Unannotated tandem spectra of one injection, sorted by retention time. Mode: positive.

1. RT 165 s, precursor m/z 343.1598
strong (>30%): 229.123 79.020
medium (5-30%): 265.146 247.132 219.139 203.145 201.126 187.115 187.074 175.117 173.097 168.095 159.115 158.116 147.117 131.086 119.087 91.056

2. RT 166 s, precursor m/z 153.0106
strong (>30%): 110.019 97.009 78.996
medium (5-30%): 143.969 141.015 123.006 122.968 119.018 118.011 117.001 109.010 106.965 104.996 95.028 90.982 89.903 79.022 74.933

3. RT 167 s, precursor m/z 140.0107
strong (>30%): 126.979 125.973 124.970 120.010 115.055 102.049 98.984 97.007 91.054 88.992
medium (5-30%): 127.952 117.011 79.016

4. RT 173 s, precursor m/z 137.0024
strong (>30%): 104.014 96.000 95.009 86.993
medium (5-30%): 125.012 116.008 108.012 86.004 77.987 74.012
weak (<5%): 118.950 105.000 99.004 97.001 95.051 79.020 78.992

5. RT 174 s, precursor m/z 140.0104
strong (>30%): 101.992 99.003 97.007
medium (5-30%): 131.996 125.970 125.003 124.967 123.948 119.016 117.016 110.008 109.974 106.954 104.945 90.989 82.101 80.990 78.998

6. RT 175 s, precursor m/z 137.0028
strong (>30%): 104.015 95.999 95.009 86.992
medium (5-30%): 125.011 116.005 97.005 87.995 86.002 77.987 76.997
weak (<5%): 108.012 105.009 102.953 100.985 87.926

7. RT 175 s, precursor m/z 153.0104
strong (>30%): 101.014 97.006
medium (5-30%): 141.982 141.017 140.978 118.021 110.022 109.012 106.976 104.995 104.958 90.979 90.947 90.007 88.909 78.998 74.929 71.924

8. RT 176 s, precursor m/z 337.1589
strong (>30%): 279.191 215.988 179.963 156.081 119.961 101.949
medium (5-30%): 337.159 321.162 275.995 198.977 197.974 186.087 185.071 173.993 155.986 155.073 152.952 137.970

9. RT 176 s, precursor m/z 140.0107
strong (>30%): 99.001 97.009 78.996
medium (5-30%): 135.027 127.952 125.973 124.965 119.014 117.016 110.015 108.974 106.013 96.973 95.997 90.978 88.994 80.992 79.985

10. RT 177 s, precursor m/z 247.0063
strong (>30%): 187.004 186.929 171.906 159.008 143.984 143.013 125.003
medium (5-30%): 201.133 187.929 177.018 168.994 168.920 159.116 153.894 140.996 129.074 109.975 90.903

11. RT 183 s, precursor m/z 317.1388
strong (>30%): 317.137
medium (5-30%): 303.056 302.043 275.121 189.116 186.016 183.118 171.077 168.007 165.833 162.977 159.118 159.040 152.035 151.060 135.116 121.100 84.957

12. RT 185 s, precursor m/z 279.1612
strong (>30%): 279.164 219.138 201.129 191.143 177.126 173.132 149.095 145.098 144.093 143.086 135.119 133.103 131.086 129.068 105.073 91.056
medium (5-30%): 163.117 159.116

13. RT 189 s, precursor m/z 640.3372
strong (>30%): 393.200 392.170 391.165 362.169 353.159 343.146 341.124 329.169 325.134 323.120 317.162 307.125 233.153
medium (5-30%): 315.140 287.146 205.158 177.134 83.048

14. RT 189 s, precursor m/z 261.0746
strong (>30%): 167.023 152.990 149.012 134.980 131.003 116.005 112.994 104.015 95.010 79.021
medium (5-30%): 167.057 165.005 146.997 146.010 125.009 105.068 105.016 86.004

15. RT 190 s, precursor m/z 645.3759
strong (>30%): 539.267 395.218 325.133 307.122 233.154
medium (5-30%): 557.282 520.300 395.717 394.211 343.143 326.138 279.144 205.160 189.167 187.149 178.138 177.130 123.082

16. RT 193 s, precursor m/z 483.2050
strong (>30%): 483.203 465.193 447.182 221.155 217.050 121.029
medium (5-30%): 466.192 448.184 293.080 255.066 245.045 231.141 231.066 205.123 199.113 175.040 163.041 135.044

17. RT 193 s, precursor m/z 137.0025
strong (>30%): 104.014 96.000 95.010 86.993
medium (5-30%): 125.013 116.008 97.006 87.998 86.003 77.986 74.009
weak (<5%): 120.955 117.007 99.003 96.065 74.969

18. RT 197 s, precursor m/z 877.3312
strong (>30%): 611.214 195.066
medium (5-30%): 781.317 763.297 745.290 735.306 680.241 679.243 663.246 639.205 623.210 612.219 585.204 439.143 438.133 401.122 339.123 237.076

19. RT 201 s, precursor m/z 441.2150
strong (>30%): 127.043 83.048 81.033
medium (5-30%): 441.210 423.155 401.226 339.138 319.667 249.058 223.138 219.050 217.163 189.124 184.074 180.999 159.098 109.030 84.048

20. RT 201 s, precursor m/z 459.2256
strong (>30%): 83.048
medium (5-30%): 441.220 381.174 371.167 359.171 297.149 247.194 144.081 127.040 84.055 79.022 71.048
weak (<5%): 371.198 257.083 252.080 230.947 119.085 109.023

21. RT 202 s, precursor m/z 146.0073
strong (>30%): 104.019 95.998 95.009 86.991
medium (5-30%): 134.920 126.958 124.987 118.024 116.995 116.007 97.007 91.977 90.947 87.063 86.001 85.985 77.988 72.939

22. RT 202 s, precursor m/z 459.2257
strong (>30%): 83.048
medium (5-30%): 441.215 413.200 399.212 371.163 359.175 357.151 299.157 208.106 159.129 145.065 143.087 127.040 109.099 105.075 99.048 84.054
weak (<5%): 150.955

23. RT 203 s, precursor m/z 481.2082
strong (>30%): 481.206
medium (5-30%): 393.152
weak (<5%): 462.174 447.214 445.236 423.264 422.198 394.163 381.160 371.176 321.130 293.100 279.089 275.082 157.034 91.057 83.050 81.037

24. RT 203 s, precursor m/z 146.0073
strong (>30%): 104.014 95.998 95.009 86.993
medium (5-30%): 134.922 127.982 124.979 123.992 117.910 116.004 108.010 107.990 95.048 91.951 87.045 86.004 77.983 76.996

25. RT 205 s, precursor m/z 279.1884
strong (>30%): 276.162 275.154 254.177 253.172 247.125 226.147 225.140 209.120 208.114 182.097 181.088 180.082 170.098 144.081
medium (5-30%): 236.142 168.081 167.075 110.098

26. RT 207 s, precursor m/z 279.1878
strong (>30%): 276.163 275.155 253.171 226.149 225.139 209.119 208.112 182.098 181.086 180.082 170.099 144.081
medium (5-30%): 261.139 254.177 248.128 194.100 167.074 154.065

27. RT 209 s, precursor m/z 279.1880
strong (>30%): 279.187 277.171 276.157 273.130 253.169 235.127 226.148 209.120 208.112 206.101 194.098 183.107 182.099 181.099 180.079 169.089 167.074 148.096

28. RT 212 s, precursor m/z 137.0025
strong (>30%): 104.015 95.998 95.009 86.991 86.003 77.987
medium (5-30%): 116.998 108.013 97.001 88.003 76.997
weak (<5%): 125.012 120.003 87.926

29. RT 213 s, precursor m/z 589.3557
strong (>30%): 589.355
medium (5-30%): 281.165 279.186 253.170
weak (<5%): 335.210 309.197 282.169 280.193 265.170 263.152 254.174 236.146 170.097 144.079 138.092 124.078 110.097 96.081

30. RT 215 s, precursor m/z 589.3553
strong (>30%): 589.357
medium (5-30%): 531.131 309.195 282.170 281.166 280.197 279.184 265.168 254.173 253.171 110.097
weak (<5%): 506.144 505.160 335.213 225.137 144.081 138.097 108.079

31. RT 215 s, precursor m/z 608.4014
strong (>30%): 608.407 253.170
medium (5-30%): 254.174 236.145 170.097 144.083
weak (<5%): 208.110 158.098 110.095

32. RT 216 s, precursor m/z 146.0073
strong (>30%): 104.015 96.000 95.008 86.986
medium (5-30%): 135.921 134.923 125.009 116.990 116.006 115.979 85.920 76.995
weak (<5%): 95.857 75.030

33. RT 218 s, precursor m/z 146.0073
strong (>30%): 104.015 95.998 95.011 86.003
medium (5-30%): 134.928 125.012 116.006 106.984 97.005 96.986 94.991 88.967 88.914 87.987 86.992 77.988 74.980 74.011

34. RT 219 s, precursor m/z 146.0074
strong (>30%): 104.013 95.998 95.010 86.993
medium (5-30%): 134.919 129.069 129.007 116.005 107.003 90.947 88.914 87.929 86.003 80.023 77.001 73.980 70.956 70.938

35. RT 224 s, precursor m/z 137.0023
strong (>30%): 104.014 95.999 95.010 86.993
medium (5-30%): 99.006 97.003 87.997 87.932 86.003 78.991 77.986
weak (<5%): 125.004 91.991 89.979 79.023 78.056

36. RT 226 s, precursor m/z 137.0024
strong (>30%): 104.015 95.999 95.009 86.992
medium (5-30%): 116.011 113.012 108.010 103.999 97.001 95.898 86.003 80.013 77.987
weak (<5%): 125.011 118.947 95.977 87.994 80.892

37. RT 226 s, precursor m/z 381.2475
strong (>30%): 285.222 215.144 107.086
medium (5-30%): 286.225 267.209 203.141 201.164 175.113 159.083 157.107 147.081 135.081 121.102 119.059 105.071 95.086 93.071 81.069

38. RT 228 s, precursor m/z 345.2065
strong (>30%): 239.185 239.105 225.166 193.019 185.130 178.067 177.090 160.126 157.034 142.080 131.096 109.067 91.047 71.080
medium (5-30%): 195.118 160.961 133.102 129.063

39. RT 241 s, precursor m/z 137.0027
strong (>30%): 95.999 95.008 86.992
medium (5-30%): 125.016 118.991 116.008 104.015 97.004 86.978 86.001 77.000
weak (<5%): 107.051 87.915

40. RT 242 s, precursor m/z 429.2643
strong (>30%): 369.241 309.220 287.238 269.227 201.165 199.150 159.116 145.102 135.081
medium (5-30%): 429.262 213.165 187.149 173.132 171.119 157.103 119.087 109.102 107.085

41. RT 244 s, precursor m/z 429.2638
strong (>30%): 429.261
medium (5-30%): 387.165 369.234 341.240 322.086 309.216 309.136 287.236 279.073 233.193 207.014 185.139 149.133 147.115 119.087 109.100 93.072 81.064

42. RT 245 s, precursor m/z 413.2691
strong (>30%): 413.265
medium (5-30%): 381.185 353.131 335.115 271.091 242.012 209.158 203.043 196.127 194.982 158.099 156.098 153.958 151.103 129.067 95.021 81.071 80.055

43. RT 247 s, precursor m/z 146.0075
strong (>30%): 105.044 95.009 86.993
medium (5-30%): 138.942 134.923 107.952 78.002 72.937

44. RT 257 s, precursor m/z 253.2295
strong (>30%): 253.229
medium (5-30%): 192.923 188.931 179.938 158.894 155.123 139.924 128.924 71.062 70.051
weak (<5%): 235.136 199.105 175.151 174.900 143.103 132.938 91.900

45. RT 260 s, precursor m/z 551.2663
strong (>30%): 551.264
medium (5-30%): 519.234 289.143 285.108 261.144 231.100 213.093
weak (<5%): 523.265 520.242 491.237 395.133 290.149 263.127 254.076 253.089 232.105 217.117 119.086

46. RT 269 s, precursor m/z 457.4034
strong (>30%): 457.401 240.233
medium (5-30%): 345.274 241.234 240.197 226.219 183.176 146.083 128.071
weak (<5%): 228.196 110.060 97.100 86.057

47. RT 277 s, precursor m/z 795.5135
strong (>30%): 387.252
medium (5-30%): 388.258 369.244
weak (<5%): 433.755 387.202 173.097 149.101

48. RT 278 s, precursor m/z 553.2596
strong (>30%): 553.262
medium (5-30%): 419.241 419.192 363.182 279.029 150.970 109.030 73.027
weak (<5%): 465.290 420.246 307.133 258.192 251.075 251.046 249.137 140.112 119.088 95.086

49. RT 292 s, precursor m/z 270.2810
strong (>30%): 270.280
medium (5-30%): 252.278 226.169 214.223 187.988 176.981 176.157 171.116 158.111 155.003 147.128 145.973 145.100 143.086 138.969 131.091 83.073 79.055

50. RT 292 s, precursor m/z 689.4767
strong (>30%): 630.460 629.457
medium (5-30%): 689.470 631.471 631.432 630.411 607.468 341.209 325.210
weak (<5%): 383.204 371.223 342.213 277.120 203.145 199.108 123.116 121.101 107.086

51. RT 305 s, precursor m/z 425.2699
strong (>30%): 425.267
medium (5-30%): 155.033
weak (<5%): 399.140 365.052 282.276 266.135 239.029 227.263 191.001 183.046 161.133 159.013 156.037 135.118 133.110 120.084 118.968 111.115

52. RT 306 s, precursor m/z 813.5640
strong (>30%): 425.266 411.287
medium (5-30%): 426.269 155.032
weak (<5%): 412.290

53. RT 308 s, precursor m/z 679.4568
strong (>30%): 679.458 619.434 313.214
medium (5-30%): 661.451 620.441 329.209
weak (<5%): 663.453 662.457 621.435 551.377 509.370 371.223 330.215 314.220 149.059

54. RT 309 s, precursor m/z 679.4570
strong (>30%): 679.458 619.435 313.215
medium (5-30%): 661.456 620.437 329.209 314.223
weak (<5%): 662.446 621.440 389.233 371.218 331.186 330.219 191.105

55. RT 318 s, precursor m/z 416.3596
strong (>30%): 338.341 79.020
medium (5-30%): 321.316 304.320 303.303 211.920 149.134 140.116 135.113 121.103 119.087 97.102 83.088
weak (<5%): 269.258 245.016 226.212 90.972 85.103

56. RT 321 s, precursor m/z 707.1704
strong (>30%): 707.172
weak (<5%): 374.100 373.099 363.020 362.017 358.069 357.068 355.072 301.062 299.063 287.004 286.011 227.043 226.041 225.061 224.063 165.089 73.046

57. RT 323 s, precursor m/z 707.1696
strong (>30%): 707.173
medium (5-30%): 479.272 373.218 243.187 227.057 109.068
weak (<5%): 550.281 539.213 483.379 372.166 369.247 367.179 357.070 355.083 312.215 267.171 256.873 248.141

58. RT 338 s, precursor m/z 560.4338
strong (>30%): 560.434 298.311 282.316
medium (5-30%): 370.333 322.310 299.314 296.333 283.318 191.108 173.097 149.097 147.118 145.102 131.087 107.086 105.070
weak (<5%): 532.433 516.438

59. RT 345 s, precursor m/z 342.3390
strong (>30%): 282.317
medium (5-30%): 327.086 301.327 283.313 281.283 257.078 238.091 229.086 206.897 188.878 124.085 119.061 95.050
weak (<5%): 282.107 216.921 121.101

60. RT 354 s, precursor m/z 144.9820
strong (>30%): 131.961 121.967
medium (5-30%): 137.927 116.974 108.948

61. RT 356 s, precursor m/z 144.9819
strong (>30%): 121.966
medium (5-30%): 131.963 129.068 128.046 108.946 98.951 90.938

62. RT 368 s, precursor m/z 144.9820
strong (>30%): 142.171 121.966
medium (5-30%): 131.962 98.950 80.938
weak (<5%): 126.979 120.939

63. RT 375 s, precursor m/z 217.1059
strong (>30%): 217.107
medium (5-30%): 153.989 148.930 130.924 125.080 95.088 80.944
weak (<5%): 158.944 135.922 112.911

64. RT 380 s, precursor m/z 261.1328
strong (>30%): 261.132
medium (5-30%): 233.900 210.886 194.013 162.986 162.950 156.964 131.088 123.044 119.087 107.966 91.056
weak (<5%): 231.153 206.120 170.992 151.111 143.918 119.063

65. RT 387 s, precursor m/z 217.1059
strong (>30%): 217.108
medium (5-30%): 180.934 160.935 135.930 134.099 95.929 80.935
weak (<5%): 197.100

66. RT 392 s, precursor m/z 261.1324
strong (>30%): 261.132
medium (5-30%): 210.891 194.009 171.000 164.111 111.046
weak (<5%): 233.889 203.877 175.993 160.112 156.966 155.062 154.980 154.947 145.066 120.928 110.098 109.067

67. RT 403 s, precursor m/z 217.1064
strong (>30%): 217.103
medium (5-30%): 164.960 120.989 116.972 94.952 80.945

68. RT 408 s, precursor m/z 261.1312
strong (>30%): 261.131
medium (5-30%): 228.897 217.160 194.035 192.874 180.955 161.091 149.051 140.950 110.962
weak (<5%): 197.092 195.019 193.139 190.997 164.943 146.073 101.000 74.936

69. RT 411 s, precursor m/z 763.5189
strong (>30%): 102.128 101.071
medium (5-30%): 685.430
weak (<5%): 686.451 102.075

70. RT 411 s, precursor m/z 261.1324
strong (>30%): 261.130
medium (5-30%): 194.016 164.108 133.066 113.943
weak (<5%): 256.892 206.117 189.007 178.108 174.071 172.963 162.938 150.927 148.112 126.968 124.965 105.048 78.995

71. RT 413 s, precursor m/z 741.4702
strong (>30%): 664.462 663.457 607.395 551.331 495.265 439.203 383.139
medium (5-30%): 685.441 665.464 609.398 608.393 552.334 496.272 440.208 384.144 327.078 307.113 147.118

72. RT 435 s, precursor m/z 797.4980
strong (>30%): 797.497
medium (5-30%): 666.465 665.455 398.237 397.239 395.223 155.031 127.000
weak (<5%): 527.257 483.271 415.236 396.229 226.950 162.998 147.131 145.015 125.061 111.117

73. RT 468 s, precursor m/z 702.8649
strong (>30%): 430.913 362.927 226.952 158.965 90.976
medium (5-30%): 294.937
weak (<5%): 227.957

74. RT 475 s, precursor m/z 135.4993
strong (>30%): 95.998 95.009 90.947 86.992 72.935
medium (5-30%): 116.909 111.020 108.958 104.013 102.954 100.944 99.010 91.956 86.006 79.021 77.986 70.955 69.938

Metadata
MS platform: Maxis II HD Bruker q-TOF
Run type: standard
Study: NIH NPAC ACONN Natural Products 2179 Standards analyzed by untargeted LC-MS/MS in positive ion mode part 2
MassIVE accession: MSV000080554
